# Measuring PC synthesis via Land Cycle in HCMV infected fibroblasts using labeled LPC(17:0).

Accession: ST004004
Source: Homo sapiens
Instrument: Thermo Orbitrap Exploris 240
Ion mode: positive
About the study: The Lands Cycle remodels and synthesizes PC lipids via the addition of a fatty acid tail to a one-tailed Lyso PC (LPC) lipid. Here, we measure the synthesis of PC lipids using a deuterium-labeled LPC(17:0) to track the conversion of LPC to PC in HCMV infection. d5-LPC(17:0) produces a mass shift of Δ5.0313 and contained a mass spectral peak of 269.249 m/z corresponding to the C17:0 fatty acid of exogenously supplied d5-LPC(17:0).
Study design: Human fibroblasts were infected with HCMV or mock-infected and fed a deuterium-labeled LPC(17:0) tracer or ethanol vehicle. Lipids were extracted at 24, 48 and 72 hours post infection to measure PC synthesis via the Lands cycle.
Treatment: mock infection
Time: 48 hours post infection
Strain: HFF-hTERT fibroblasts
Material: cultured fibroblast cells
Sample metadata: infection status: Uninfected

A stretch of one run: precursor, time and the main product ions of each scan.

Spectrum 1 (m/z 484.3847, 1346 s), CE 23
30-70%: [398.081 279.230]
70-100%: [228.964]

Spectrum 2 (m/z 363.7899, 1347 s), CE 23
70-100%: [125.067 227.133 228.972 56.062]

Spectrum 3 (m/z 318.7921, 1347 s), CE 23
30-70%: [97.603 118.354 193.798 95.241 77.056 194.431 186.753 128.751 114.194]
70-100%: [228.966 99.419]

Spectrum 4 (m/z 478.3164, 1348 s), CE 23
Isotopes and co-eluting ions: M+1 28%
30-70%: [319.354 408.708 351.085 198.886 219.167 239.106 77.961]
70-100%: [228.966 162.173 51.970]

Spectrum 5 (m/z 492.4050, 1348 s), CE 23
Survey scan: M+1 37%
70-100%: [228.967 67.963 224.894 239.081 230.107 58.916 71.063 185.039]

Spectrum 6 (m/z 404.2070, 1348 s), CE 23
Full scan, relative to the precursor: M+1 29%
10-30%: [399.788]
30-70%: [228.966 256.113]
70-100%: [332.809 314.798]

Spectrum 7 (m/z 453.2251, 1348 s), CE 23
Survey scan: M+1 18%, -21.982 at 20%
0-10%: [394.808 336.803 280.867 291.805 415.806 408.753 379.783]
10-30%: [318.791 397.795 319.800 453.226]
30-70%: [381.800 426.798]
70-100%: [363.789 408.787]

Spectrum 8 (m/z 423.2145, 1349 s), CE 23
0-10%: [363.790 287.103 341.424 81.994 358.912]
70-100%: [423.214]

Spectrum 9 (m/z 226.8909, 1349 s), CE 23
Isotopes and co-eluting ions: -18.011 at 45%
30-70%: [90.977 207.922 57.060]
70-100%: [226.891]

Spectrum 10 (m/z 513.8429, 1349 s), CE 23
30-70%: [232.023 141.838 349.336 440.905]
70-100%: [228.964 260.895 167.992]

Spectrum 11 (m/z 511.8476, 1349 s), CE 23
30-70%: [228.968 117.071 105.029 60.006 465.287 196.202 147.075 58.075]
70-100%: [202.090]

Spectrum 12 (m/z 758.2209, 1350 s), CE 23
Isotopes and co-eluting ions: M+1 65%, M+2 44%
0-10%: [225.044 167.056 341.019 295.103 164.921 114.088 475.713 207.070]
10-30%: [359.028 281.051 239.095 149.045 221.085]
30-70%: [503.107 429.088 355.070 415.037]
70-100%: [299.062]

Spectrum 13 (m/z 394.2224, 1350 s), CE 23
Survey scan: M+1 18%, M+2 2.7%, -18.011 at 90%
70-100%: [122.025 253.768 294.349 130.164]

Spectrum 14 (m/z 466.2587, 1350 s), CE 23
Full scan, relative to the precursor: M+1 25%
70-100%: [207.978 228.961 310.983 63.028 305.082 133.936 127.899 185.039]

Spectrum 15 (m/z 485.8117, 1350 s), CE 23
10-30%: [261.145 99.939 221.241 284.983 203.086 149.190]
70-100%: [202.078]

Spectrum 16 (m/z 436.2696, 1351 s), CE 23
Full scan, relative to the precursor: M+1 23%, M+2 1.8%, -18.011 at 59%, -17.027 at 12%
10-30%: [54.922 61.247 103.437 125.391 51.540 59.997]
70-100%: [202.077]

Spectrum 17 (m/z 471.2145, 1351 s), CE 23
10-30%: [331.047 358.994 243.157 76.948]
70-100%: [471.214 202.077]

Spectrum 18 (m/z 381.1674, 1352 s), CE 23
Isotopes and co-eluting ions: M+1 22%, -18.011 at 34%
0-10%: [203.081 147.856]
10-30%: [202.078]
70-100%: [381.167]

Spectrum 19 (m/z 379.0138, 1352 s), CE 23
10-30%: [297.902 237.930 346.950 88.978 300.769 137.165 130.047 230.010 357.352 201.155 159.097 279.784 100.882 170.870]
70-100%: [202.078]

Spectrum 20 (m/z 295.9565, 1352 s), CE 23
10-30%: [102.924 203.081 132.173]
70-100%: [202.078]

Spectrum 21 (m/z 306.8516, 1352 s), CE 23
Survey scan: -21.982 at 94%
0-10%: [153.001 145.021 70.891]
10-30%: [228.963]
30-70%: [202.078]
70-100%: [306.851 164.920]

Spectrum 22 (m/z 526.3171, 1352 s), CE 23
10-30%: [182.226 257.965 98.092 316.661]
70-100%: [202.078]

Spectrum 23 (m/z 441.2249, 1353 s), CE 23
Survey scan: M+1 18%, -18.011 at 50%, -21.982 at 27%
0-10%: [146.842 342.769 202.088 163.815 183.781 114.912]
10-30%: [202.078]
70-100%: [441.224]

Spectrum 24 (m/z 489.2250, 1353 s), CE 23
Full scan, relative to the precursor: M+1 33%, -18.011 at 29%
0-10%: [203.082 127.158 388.208 435.313 218.260 121.005 164.920 54.080 140.116 69.090]
10-30%: [202.078]
70-100%: [489.225]

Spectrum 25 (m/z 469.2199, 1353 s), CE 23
10-30%: [228.970 245.953 53.981 402.397 54.978 86.122 209.869]
30-70%: [469.220]
70-100%: [202.078]

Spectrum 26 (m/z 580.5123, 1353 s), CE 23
10-30%: [228.967 327.018 448.986 419.431 407.163 571.261 441.841 269.206 222.142 329.283]
70-100%: [202.077]

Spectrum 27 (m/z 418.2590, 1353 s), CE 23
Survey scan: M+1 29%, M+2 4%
70-100%: [68.912 135.975 182.781 264.905]

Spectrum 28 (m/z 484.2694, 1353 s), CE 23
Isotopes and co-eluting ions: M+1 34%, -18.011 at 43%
10-30%: [132.714 179.379 128.719 395.182 79.147 230.797 63.470]
70-100%: [484.276]

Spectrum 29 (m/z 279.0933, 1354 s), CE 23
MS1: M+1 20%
0-10%: [228.968 68.893 58.053 236.887 159.142 173.908 61.987]
70-100%: [279.093]

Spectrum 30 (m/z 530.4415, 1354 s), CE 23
30-70%: [88.978 285.021 275.886 158.860 331.933 217.264 108.843 281.971]
70-100%: [228.965]

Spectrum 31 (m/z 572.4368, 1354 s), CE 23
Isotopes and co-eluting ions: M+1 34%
70-100%: [555.408 481.952 83.955 346.847 110.861 368.888 84.865 356.079 134.004 67.007]

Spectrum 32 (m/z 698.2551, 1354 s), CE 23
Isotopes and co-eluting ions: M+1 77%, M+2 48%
30-70%: [164.920 384.874 526.719 405.296 637.869 135.940 155.192]
70-100%: [295.104]

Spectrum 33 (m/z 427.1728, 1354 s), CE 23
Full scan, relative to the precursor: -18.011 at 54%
0-10%: [337.705 59.043 214.193]
70-100%: [427.172]

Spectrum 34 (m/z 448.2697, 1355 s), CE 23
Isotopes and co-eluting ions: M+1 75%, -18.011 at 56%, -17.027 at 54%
70-100%: [183.802 123.940 74.005 70.975 121.095]

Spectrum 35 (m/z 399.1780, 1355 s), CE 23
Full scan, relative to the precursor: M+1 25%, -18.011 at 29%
0-10%: [86.031 86.938 85.107]
70-100%: [399.178]

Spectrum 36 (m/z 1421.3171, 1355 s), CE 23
70-100%: [320.899 275.131 154.130 169.152]

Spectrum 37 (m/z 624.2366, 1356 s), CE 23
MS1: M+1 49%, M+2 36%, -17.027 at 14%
70-100%: [568.047 301.302 226.847 306.230 325.333]

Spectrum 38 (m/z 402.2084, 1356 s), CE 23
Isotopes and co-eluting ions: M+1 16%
70-100%: [209.062 354.339 205.908 183.001 209.799 205.897 78.100 230.163]

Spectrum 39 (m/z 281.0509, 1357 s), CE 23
30-70%: [127.895 68.043]
70-100%: [281.052]

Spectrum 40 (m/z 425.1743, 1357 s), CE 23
10-30%: [62.923 358.323 222.011 168.962 57.972 65.085]
70-100%: [425.174]

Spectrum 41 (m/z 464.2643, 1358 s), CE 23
70-100%: [51.071 403.204 346.287 176.080 211.843]

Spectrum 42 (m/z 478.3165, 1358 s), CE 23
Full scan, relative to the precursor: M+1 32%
30-70%: [149.209]
70-100%: [164.787 228.964 86.546 464.851 128.604 133.503 376.156]

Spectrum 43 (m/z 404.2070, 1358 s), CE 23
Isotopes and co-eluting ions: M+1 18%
70-100%: [283.353 283.240 54.951 65.035 62.089 332.809 133.017 52.078 125.856 156.991]

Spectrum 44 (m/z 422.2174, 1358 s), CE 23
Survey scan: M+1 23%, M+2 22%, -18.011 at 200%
30-70%: [129.032]
70-100%: [228.967 54.952 305.773 310.089 100.024 339.912 88.023 236.766]

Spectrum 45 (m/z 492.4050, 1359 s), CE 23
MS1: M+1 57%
30-70%: [435.891 120.921 221.870]
70-100%: [202.089]

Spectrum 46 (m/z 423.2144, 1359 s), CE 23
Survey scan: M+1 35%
0-10%: [136.263 81.313 52.439 108.611 228.961 383.538 126.776 270.208 66.603]
70-100%: [423.214]

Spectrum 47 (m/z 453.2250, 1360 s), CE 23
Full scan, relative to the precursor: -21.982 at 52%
10-30%: [228.968 86.904 437.941 153.068 203.154 147.833 147.843 237.848]
70-100%: [453.225]

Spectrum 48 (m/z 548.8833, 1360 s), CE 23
30-70%: [308.145 104.944 134.842 276.779 78.070]
70-100%: [202.090]

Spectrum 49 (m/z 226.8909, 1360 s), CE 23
70-100%: [99.038 69.033 116.028 164.108]

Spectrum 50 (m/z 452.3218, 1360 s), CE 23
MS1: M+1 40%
70-100%: [297.093 431.964 70.090 153.191]

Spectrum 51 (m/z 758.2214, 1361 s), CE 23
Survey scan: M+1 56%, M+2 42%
0-10%: [341.018 167.056 164.920 295.104 165.796 131.114 104.922]
10-30%: [281.051 239.096 225.043 221.084 149.045]
30-70%: [429.088 503.106 415.037 355.070 359.029]
70-100%: [299.061]

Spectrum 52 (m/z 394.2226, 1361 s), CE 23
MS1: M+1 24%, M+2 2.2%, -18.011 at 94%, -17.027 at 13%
70-100%: [228.961 326.799 51.936 85.986 186.117]

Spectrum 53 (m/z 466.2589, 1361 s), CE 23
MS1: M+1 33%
70-100%: [60.934 174.068 303.057 224.254]

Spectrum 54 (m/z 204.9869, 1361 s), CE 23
10-30%: [202.090 61.006]
70-100%: [204.987]

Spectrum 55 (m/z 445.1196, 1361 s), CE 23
70-100%: [72.532 77.244 103.428 111.914 80.684 216.479 216.553 108.488 76.462 91.429 374.145 60.164 106.593 103.433 98.359]

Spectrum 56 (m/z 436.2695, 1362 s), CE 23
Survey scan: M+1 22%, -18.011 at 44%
30-70%: [119.894 211.852 194.085]
70-100%: [202.090]

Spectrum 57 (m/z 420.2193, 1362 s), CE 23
70-100%: [72.401 130.763 177.363 132.458 97.067 125.353 125.994]

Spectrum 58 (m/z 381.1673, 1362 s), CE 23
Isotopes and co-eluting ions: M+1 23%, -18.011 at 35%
0-10%: [202.090 228.967 238.883 285.906 154.940 252.795 133.996]
70-100%: [381.167]

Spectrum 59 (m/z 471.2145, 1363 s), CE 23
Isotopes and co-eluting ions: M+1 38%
10-30%: [99.085 147.889 146.189 122.899 104.846 273.049 304.882 50.963]
70-100%: [471.214]

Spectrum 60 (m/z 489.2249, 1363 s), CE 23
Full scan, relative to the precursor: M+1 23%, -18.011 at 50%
0-10%: [202.090 228.969 199.200 246.262]
70-100%: [489.225]
